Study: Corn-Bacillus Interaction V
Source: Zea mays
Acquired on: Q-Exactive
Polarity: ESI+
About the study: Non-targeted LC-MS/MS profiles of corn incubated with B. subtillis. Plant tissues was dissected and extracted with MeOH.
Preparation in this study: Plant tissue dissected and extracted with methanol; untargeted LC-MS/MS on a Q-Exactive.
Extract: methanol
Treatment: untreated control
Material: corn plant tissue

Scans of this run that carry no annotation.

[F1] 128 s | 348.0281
intense	209.9849
moderate	151.9794,181.9900,210.9875,212.0012,212.9849,221.9850,225.9799,237.9798,239.9960,255.9903,265.9745,307.0007,325.0118

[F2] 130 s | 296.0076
intense	84.9599,256.0196
moderate	102.9703,200.0299,232.9281,274.0298,277.9969,296.0074
faint	120.9808,201.0381,240.0184,241.0018,246.0355,250.9385

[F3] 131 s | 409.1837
intense	409.1832
moderate	203.0527
faint	84.0812,86.0972,124.9671,124.9768,169.1364,185.1665,204.0585,238.9618,327.0997,362.9343,375.3566,391.1654

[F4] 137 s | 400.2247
intense	104.1071
moderate	177.0544,341.1559
faint	105.1109,140.0697,143.0960,145.0299,163.0402,193.0626,202.1087,232.9319,272.1530,357.1134,400.2269

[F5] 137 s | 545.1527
intense	164.0706,281.0760
moderate	183.0421,210.0770,282.0826,319.0560,336.0826
faint	136.0635,166.0508,166.0883,178.0517,209.0216,279.0999,291.0645

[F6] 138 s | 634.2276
intense	209.0810
moderate	93.0335,121.0650,149.0599,153.0913,177.0548,181.0858,198.0530,210.0848,216.0639,217.1185,314.1707
faint	106.0424,259.0968

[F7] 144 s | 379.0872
intense	152.0569
moderate	97.0271,169.0474
faint	83.0112,86.0973,95.0112,96.0190,113.0222,125.0219,138.0565,141.0536,157.0492,194.0479,362.1895

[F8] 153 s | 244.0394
intense	198.0074
moderate	179.9968,216.0183
faint	121.1027,123.0819,170.0147,197.0145,197.9821,199.0107,221.0273

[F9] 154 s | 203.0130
intense	141.0259,150.0314
moderate	127.0286
faint	118.0232,132.0221,139.9823,159.0365,198.0074

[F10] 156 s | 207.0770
intense	166.0501
moderate	84.9599,143.9970,167.0535
faint	102.9703,120.9809,125.9863,149.0598

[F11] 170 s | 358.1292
intense	177.0548
moderate	145.0284,158.0836,160.0973,178.0607,243.1130,271.1073
faint	114.0922,123.1176,141.8220,206.9320,224.9421,225.1046,336.8909

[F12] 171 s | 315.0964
intense	217.0610
moderate	218.0643,232.9280,315.0969
faint	84.9605,250.9427
